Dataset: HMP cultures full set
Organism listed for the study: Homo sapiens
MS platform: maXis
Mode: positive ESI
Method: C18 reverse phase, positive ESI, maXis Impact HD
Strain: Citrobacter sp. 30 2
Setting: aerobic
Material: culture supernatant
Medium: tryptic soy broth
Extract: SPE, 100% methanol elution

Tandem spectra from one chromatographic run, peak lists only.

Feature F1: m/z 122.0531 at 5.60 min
mz: [79.0321,104.9907,105.0313,106.0305,122.0528]
height: [38,26,1000,139,293]

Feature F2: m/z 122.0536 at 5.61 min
mz: [79.0224,99.9138,99.9960,103.0097,104.9848,105.0320,122.0527]
height: [125,60,57,36,37,1000,498]

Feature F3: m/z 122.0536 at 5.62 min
mz: [103.0157,105.0311,105.9995,106.0343,106.9750,122.0531]
height: [124,1000,68,37,48,255]

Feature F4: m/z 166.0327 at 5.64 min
mz: [84.9269,103.0144,107.0066,119.9999,120.0370,122.0039,130.9992,134.9514,149.0110,166.0346]
height: [130,61,63,58,1000,90,50,53,53,201]

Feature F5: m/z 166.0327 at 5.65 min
mz: [84.9273,107.0080,120.0377,121.0142,121.0436,125.8775,130.9999,133.8835,136.9174,139.0734,143.1291,143.9481,146.9475,148.9613,151.9895,152.9529]
height: [186,93,1000,43,109,61,32,32,30,43,89,43,55,59,68,68]

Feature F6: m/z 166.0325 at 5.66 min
mz: [74.8946,84.9231,93.0394,102.9331,120.0383,125.9443,131.0032,143.9529,147.0335,149.0146,149.0334,150.0098,166.0334]
height: [54,62,74,48,1000,130,159,54,62,48,62,99,300]

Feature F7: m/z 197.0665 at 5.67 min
mz: [84.9279,98.0237,105.9923,124.0668,125.9402,154.0310,169.0900,180.0504,192.9381,197.0673]
height: [64,86,101,61,58,113,64,64,58,1000]

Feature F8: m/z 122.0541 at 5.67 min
mz: [79.0216,105.0319,122.0517]
height: [53,1000,187]

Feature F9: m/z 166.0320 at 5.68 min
mz: [84.9276,102.9328,120.0404,121.0161,121.0407,143.9507,149.0037,166.0311]
height: [152,76,1000,101,70,82,57,114]

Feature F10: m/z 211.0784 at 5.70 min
mz: [86.0628,98.0237,154.0259,156.0150,156.0914,165.0882,183.0995,186.8648,211.0778]
height: [184,117,78,58,45,40,139,54,1000]

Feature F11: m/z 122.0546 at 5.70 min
mz: [78.0074,79.0215,95.0146,103.0008,103.0158,105.0317,106.0366,116.9585,122.0539]
height: [40,133,42,36,93,1000,67,36,265]

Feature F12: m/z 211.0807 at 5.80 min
mz: [84.9294,86.0653,98.0214,114.0512,123.0067,126.0304,127.0533,135.0745,141.9091,150.9910,154.9405,155.1088,165.0863,181.0056,183.0961,189.9018,206.8771,211.0791]
height: [64,170,79,130,42,37,79,42,61,52,54,52,54,64,273,86,57,1000]

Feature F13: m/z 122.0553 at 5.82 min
mz: [98.9405,99.9114,103.0176,105.0327,106.0371,122.0518]
height: [56,26,131,1000,51,248]

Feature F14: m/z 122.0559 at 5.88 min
mz: [79.0242,96.0296,98.9140,103.0188,105.0330,106.0373,122.0565]
height: [106,47,30,68,1000,29,365]

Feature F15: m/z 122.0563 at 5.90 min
mz: [103.0137,105.0330,106.0084,106.0377,106.9777,122.0567]
height: [68,1000,28,138,32,166]

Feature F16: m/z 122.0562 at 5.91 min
mz: [79.0231,105.0120,105.0337,106.0361,122.0573]
height: [149,46,1000,158,183]

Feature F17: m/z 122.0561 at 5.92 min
mz: [79.0244,103.0181,105.0330,106.0234,113.9245,122.0562]
height: [59,38,1000,57,42,182]

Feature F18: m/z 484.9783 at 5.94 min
mz: [104.0176,109.0655,130.8431,189.9672,223.9668,223.9970,225.9830,266.8037,283.9526,284.0509,284.9502,300.9686,304.8114,313.1174,404.3592,438.8069,457.9976,484.9792]
height: [25,25,20,18,19,18,23,20,18,23,26,36,20,20,21,26,22,1000]

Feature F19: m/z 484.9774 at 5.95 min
mz: [84.9277,160.9641,184.8933,206.9565,209.9477,224.9965,226.9818,260.9202,298.9759,310.0626,350.9884,384.9076,394.8938,395.0872,439.7114,449.1097,478.6848,484.9806]
height: [25,16,14,12,12,12,16,18,33,20,15,15,19,13,13,13,15,1000]

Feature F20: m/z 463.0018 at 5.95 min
mz: [168.9861,207.9737,208.9538,222.9987,223.9947,224.9798,225.9752,226.9563,226.9789,266.9266,282.9504,284.9300,297.0026,298.9805,299.9772,300.9699,354.9711,355.9719]
height: [174,230,368,1000,146,614,171,212,122,184,196,308,143,779,343,165,402,196]

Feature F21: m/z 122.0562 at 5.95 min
mz: [79.0207,98.9921,102.9976,105.0337,106.0359,122.0577]
height: [39,43,44,1000,133,148]

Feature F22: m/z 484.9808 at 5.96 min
mz: [122.0628,150.9829,173.0944,185.8344,195.0758,225.8498,268.8888,272.8905,273.0056,288.8429,292.8108,302.9905,308.8415,381.7675,390.0540,407.2799,451.3521,484.9791]
height: [31,26,23,28,37,28,23,27,23,23,25,29,25,32,27,26,37,1000]

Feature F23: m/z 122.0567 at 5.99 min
mz: [79.0216,104.0061,104.9913,105.0334,105.0929,113.9207,122.0560]
height: [120,100,50,1000,40,107,270]

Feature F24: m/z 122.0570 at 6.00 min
mz: [79.0256,81.0049,103.0183,105.0346,106.0417,106.9766,111.9816,115.0562,122.0575]
height: [75,75,111,1000,53,75,30,33,332]

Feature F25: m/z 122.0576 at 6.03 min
mz: [76.9005,79.0231,94.9795,103.0171,105.0349,106.0372,119.9167,122.0558]
height: [36,119,31,70,1000,62,39,416]

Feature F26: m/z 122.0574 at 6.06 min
mz: [79.0242,97.9745,103.0173,105.0339,106.9759,122.0573]
height: [96,36,23,1000,63,167]

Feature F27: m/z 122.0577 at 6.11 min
mz: [78.9529,79.0250,103.0237,105.0345,106.0398,122.0614]
height: [36,56,34,1000,105,133]

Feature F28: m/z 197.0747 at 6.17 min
mz: [98.0155,119.9143,153.0190,154.0243,154.0391,195.0617,197.0746]
height: [101,70,164,70,112,73,1000]

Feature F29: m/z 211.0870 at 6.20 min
mz: [84.9296,86.0663,114.0564,130.9728,133.9265,138.0858,154.0305,166.9920,171.0662,175.9860,183.0984,184.1081,185.0564,211.0871]
height: [25,135,59,35,25,23,31,19,25,38,35,30,18,1000]

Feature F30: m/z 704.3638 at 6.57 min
mz: [81.0440,83.0563,95.0550,99.0881,121.0685,135.0793,137.1088,177.1172,184.8363,294.2130,353.7056,436.1826,563.3035,563.3755,564.3784,565.3893,566.3851,704.3533]
height: [29,45,39,28,25,23,23,21,21,41,21,23,33,1000,445,100,30,28]

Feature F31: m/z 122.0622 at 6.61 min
mz: [77.0068,79.0297,103.0259,105.0381,106.0430,106.9407,122.0632]
height: [38,43,85,1000,133,32,352]

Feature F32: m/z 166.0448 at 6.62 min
mz: [78.0215,84.9319,103.0256,106.8756,120.0473,121.0513,121.8860,126.0400,139.0851,143.9229,164.0278,166.0417]
height: [40,124,170,40,1000,64,34,48,108,34,68,297]

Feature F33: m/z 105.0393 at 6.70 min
mz: [79.0265,102.9951,105.0394]
height: [287,126,1000]

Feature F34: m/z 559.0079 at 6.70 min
mz: [207.9846,223.0081,225.0027,225.9901,226.9760,227.9861,269.9237,299.9982,301.1530,331.0983,354.9955,355.9977,356.9626,356.9897,373.0145,373.1168,557.3290,559.0098]
height: [41,34,32,27,45,23,23,25,37,19,20,34,25,51,47,19,23,1000]

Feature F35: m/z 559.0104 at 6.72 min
mz: [184.8499,223.0084,224.9916,225.0070,225.9751,226.9864,267.9479,269.9393,282.9821,301.1454,354.9895,355.9876,357.9786,372.0095,373.0088,375.0109,411.0130,559.0112]
height: [29,58,35,54,25,64,25,25,20,58,21,32,37,25,32,30,21,1000]

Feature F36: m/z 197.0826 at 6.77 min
mz: [98.0318,114.0445,124.0878,153.0269,173.9370,181.0540,197.0814]
height: [73,55,76,111,90,100,1000]

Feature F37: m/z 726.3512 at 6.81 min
mz: [81.0472,83.9649,97.0756,120.9338,145.9614,163.9686,181.9773,427.1371,428.1335,563.3633,563.4004,585.3575,586.3582,589.3928,683.3135,684.3130,711.2809,726.3507]
height: [39,48,40,225,31,316,27,48,32,48,43,56,27,58,157,65,31,1000]

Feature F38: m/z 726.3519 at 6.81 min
mz: [82.0462,94.0422,110.0646,120.9363,123.0826,163.9696,177.9589,181.9742,239.1853,393.9058,563.3851,564.3884,585.3548,586.3734,589.4142,683.3120,684.3122,726.3524]
height: [23,23,23,100,60,158,26,49,48,27,61,65,77,32,27,163,62,1000]

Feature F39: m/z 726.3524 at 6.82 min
mz: [82.0474,95.0594,95.0865,110.0800,113.0996,120.9371,163.9690,163.9933,181.9754,239.1806,427.1379,437.0970,563.3877,564.3890,585.3655,683.3182,684.3119,726.3515]
height: [32,46,32,39,31,83,403,33,47,31,27,27,103,79,39,234,58,1000]

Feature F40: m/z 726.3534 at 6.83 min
mz: [95.0630,120.9332,123.0815,135.0827,139.1108,163.9701,233.1810,239.1875,251.1859,306.9867,325.1962,563.3865,564.4641,585.3500,589.4011,683.3216,684.3176,726.3557]
height: [63,204,28,47,28,291,24,30,31,25,30,110,24,60,36,153,57,1000]

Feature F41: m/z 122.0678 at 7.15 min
mz: [79.0349,103.0283,105.0430,106.0486,112.9824,122.0669]
height: [58,111,1000,40,22,153]

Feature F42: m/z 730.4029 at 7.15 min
mz: [83.0716,120.9344,123.0799,135.0869,137.0664,151.1094,233.1794,294.2207,325.2083,536.8864,560.9942,589.4106,590.4022,590.7645,591.4308,684.3495,726.3602,727.3721]
height: [54,47,46,83,44,44,60,103,96,52,53,1000,265,47,116,86,49,219]

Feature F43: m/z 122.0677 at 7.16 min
mz: [79.0255,80.0331,105.0434,106.0445,122.0651]
height: [46,53,1000,103,125]

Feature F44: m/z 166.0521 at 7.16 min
mz: [103.0261,120.0528,121.0525,122.0510,125.0600,125.9385,149.0290,166.0520]
height: [215,1000,100,119,89,56,85,367]

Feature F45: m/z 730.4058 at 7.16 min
mz: [81.0465,97.0731,109.0773,120.9392,121.0738,123.0893,135.0833,149.0993,154.1012,294.2181,563.3936,589.4130,590.3088,590.4137,591.4074,726.3652,727.3744,728.3781]
height: [119,50,54,58,71,77,76,122,59,102,40,1000,47,382,91,69,255,50]

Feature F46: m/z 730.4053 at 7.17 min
mz: [79.0337,95.0593,97.0766,121.0741,136.9948,151.1117,163.9752,325.2133,452.8682,564.4105,589.4147,590.4119,591.4255,592.4218,684.3400,726.3698,727.3740,730.3993]
height: [43,42,88,114,40,48,57,50,31,65,1000,374,204,70,48,33,203,67]

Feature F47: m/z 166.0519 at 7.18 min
mz: [103.0274,115.9352,120.0517,121.0537,124.0512,149.0257,166.0486]
height: [57,48,1000,51,32,103,255]

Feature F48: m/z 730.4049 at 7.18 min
mz: [81.0471,83.0634,95.0605,107.0572,120.9351,127.0757,163.9746,294.2296,308.2403,563.3990,586.3709,589.4111,590.4120,591.4323,684.3762,726.3804,727.3752,730.4022]
height: [72,56,154,67,108,33,159,57,44,47,33,1000,411,81,33,46,95,46]

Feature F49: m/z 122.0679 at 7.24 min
mz: [103.0100,105.0142,105.0438,106.0489,116.9406,122.0658]
height: [41,60,1000,143,40,171]

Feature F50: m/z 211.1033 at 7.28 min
mz: [86.0750,87.0749,98.0325,154.0436,155.0474,166.0260,169.9090,183.1158,211.1044]
height: [117,65,105,93,44,42,54,44,1000]

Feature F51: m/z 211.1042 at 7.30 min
mz: [98.0321,110.0345,112.0503,114.0646,137.0994,154.0399,155.8053,167.1053,211.1037]
height: [61,87,67,67,64,67,32,76,1000]

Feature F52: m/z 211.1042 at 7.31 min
mz: [86.0739,98.0350,112.0607,114.0714,138.0925,151.1976,154.0472,169.1099,183.1071,211.1057]
height: [178,140,42,61,46,27,59,44,44,1000]

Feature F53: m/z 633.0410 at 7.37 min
mz: [223.0195,224.0206,268.9372,282.9991,286.9627,299.0244,355.0020,356.0003,357.0053,358.0099,371.0352,372.0298,373.0314,373.0550,374.0254,446.0391,447.0417,633.0405]
height: [33,23,18,14,18,27,18,18,34,18,57,21,18,16,14,17,17,1000]

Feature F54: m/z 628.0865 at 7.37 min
mz: [167.0205,223.0204,224.9768,225.0010,226.0022,266.9527,267.9495,281.0021,282.9791,284.9568,299.0081,300.0093,355.0112,356.0070,371.0385,372.0327,373.0143,429.0197]
height: [159,535,159,904,175,242,280,302,188,478,414,245,411,172,1000,293,162,204]

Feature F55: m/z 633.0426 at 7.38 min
mz: [80.9253,210.9601,224.9868,228.9970,266.9778,282.7638,286.9510,297.0266,298.0308,299.0171,301.0067,355.0162,357.0003,371.0425,372.0401,373.0352,503.7050,633.0408]
height: [24,17,21,17,19,17,25,15,15,21,38,18,29,21,36,70,16,1000]

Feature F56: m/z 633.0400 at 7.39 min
mz: [163.8737,221.9741,223.0207,225.0222,225.9940,259.7745,266.9486,273.0683,300.0161,302.7774,353.0928,372.0394,431.0161,536.7694,618.5849,630.6664,631.5165,633.0424]
height: [54,49,66,64,37,36,36,48,33,37,45,82,42,58,36,37,40,1000]

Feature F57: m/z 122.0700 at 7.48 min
mz: [79.0315,81.0100,94.0055,105.0453,106.0214,106.0462,122.0716]
height: [144,40,45,1000,72,75,709]

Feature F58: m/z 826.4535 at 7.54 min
mz: [95.0639,280.2502,292.2502,299.2616,322.2570,322.2705,323.2612,340.2677,502.4610,548.4471,559.2775,566.4615,567.4625,568.4584,584.4721,656.4949,716.8187]
height: [20,60,24,29,25,29,29,113,23,106,25,1000,352,57,26,23,20]

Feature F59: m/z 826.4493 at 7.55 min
mz: [280.2570,322.2556,340.2663,341.2706,548.4519,566.4612,567.4649,568.4721]
height: [47,22,101,30,50,1000,309,79]

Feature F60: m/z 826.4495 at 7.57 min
mz: [298.2626,322.2546,340.2675,341.2690,548.4512,549.4579,566.4608,567.4637,568.4688]
height: [34,59,153,21,72,48,1000,430,76]

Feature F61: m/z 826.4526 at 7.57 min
mz: [123.0959,280.2555,322.2484,322.2779,340.2651,548.4426,549.4536,566.4620,567.4658,568.4687,584.4722,808.3094]
height: [21,32,27,25,96,39,69,1000,354,131,41,24]

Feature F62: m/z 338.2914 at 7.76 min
mz: [96.0656,97.0817,100.0591,109.0801,114.0680,125.0913,125.1088,128.0763,135.0859,139.0827,149.1060,156.1148,184.1416,237.1971,280.2719,296.2775,321.2715,338.2888]
height: [90,137,80,127,114,82,127,80,97,109,144,152,80,102,122,90,284,1000]

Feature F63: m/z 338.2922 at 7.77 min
mz: [83.0657,95.0623,97.0788,100.0515,111.0936,112.0988,114.0704,125.1085,135.0913,142.0977,156.1145,184.1387,198.1547,254.2134,268.2223,303.2626,321.2679,338.2923]
height: [183,72,297,126,97,77,98,185,94,128,92,122,120,146,122,152,265,1000]

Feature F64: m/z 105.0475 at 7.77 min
mz: [103.0319,105.0467]
height: [91,1000]

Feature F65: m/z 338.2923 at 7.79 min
mz: [83.0646,86.0400,95.0641,97.0791,114.0673,121.0772,123.1004,125.0703,128.0838,135.0861,137.1064,170.1308,205.1567,212.1718,254.2140,268.2180,321.2701,338.2905]
height: [215,154,79,485,98,110,69,73,112,85,73,100,73,81,113,73,321,1000]

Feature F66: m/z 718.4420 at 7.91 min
mz: [80.9260,85.0825,262.0467,308.2603,313.2401,336.2749,339.2224,358.0805,454.2404,468.2318,563.4223,564.4279,577.4427,578.4460,579.4510,714.4403,715.4149,718.4495]
height: [61,63,61,109,87,59,76,59,105,61,205,85,1000,438,113,57,124,102]

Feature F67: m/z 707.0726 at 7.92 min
mz: [223.0279,225.0217,282.2388,297.0453,356.0117,357.0059,358.0159,358.9886,371.0579,372.0543,373.0508,374.0439,430.0249,447.0643,563.3795,563.4254,564.4249,707.0709]
height: [23,28,23,29,34,26,33,22,27,55,41,30,41,34,23,163,41,1000]

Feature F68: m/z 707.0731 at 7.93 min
mz: [223.0325,225.0112,225.0295,266.9605,286.9636,298.0368,299.0280,356.0206,357.0189,371.0470,372.0542,373.0526,374.0424,430.0275,431.0223,563.4290,564.4301,707.0712]
height: [34,20,24,26,20,21,26,23,22,24,40,38,38,20,26,140,32,1000]

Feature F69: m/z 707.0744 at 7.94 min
mz: [165.9611,190.8574,225.0100,227.0093,240.9137,266.9617,285.0780,285.9688,299.0143,301.0172,356.0121,358.0150,358.9975,373.0516,563.4293,564.4384,565.4398,707.0760]
height: [31,37,106,37,40,30,62,37,54,41,51,48,30,75,374,187,61,1000]

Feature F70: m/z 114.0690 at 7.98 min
mz: [79.0344,92.9263,95.9806,99.9866,107.9899,110.9942,114.0682]
height: [90,55,68,113,71,84,1000]

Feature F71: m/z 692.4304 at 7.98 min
mz: [85.0794,95.0647,193.0240,233.0795,239.1935,280.2231,282.2402,311.2130,313.1989,313.2239,436.2317,549.4139,550.4178,551.4308,552.4297,553.4380,579.4548,690.3956]
height: [45,33,47,41,70,76,138,34,40,42,41,571,197,1000,403,79,34,37]

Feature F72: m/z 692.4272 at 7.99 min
mz: [83.0644,85.0777,93.0511,95.0641,97.0790,109.0771,155.9915,211.1136,239.2004,280.2247,282.2359,313.2313,549.4127,550.4167,551.4276,552.3101,552.4285,553.4398]
height: [48,54,29,145,34,64,36,36,50,40,97,90,710,291,1000,30,359,73]

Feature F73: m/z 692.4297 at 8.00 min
mz: [81.0494,83.0632,85.0825,95.0647,151.1174,239.2015,280.2180,282.2412,313.2239,425.1372,452.2180,454.2287,549.4158,550.4171,551.4286,552.1375,552.4366,553.4301]
height: [34,37,65,33,22,59,32,86,36,26,23,43,629,320,1000,32,262,63]

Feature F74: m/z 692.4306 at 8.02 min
mz: [85.0802,121.0745,280.2248,282.2409,283.2523,313.2303,549.4140,550.4188,551.4310,552.4348,553.4354,690.4214]
height: [26,39,27,46,23,39,731,329,1000,415,47,23]
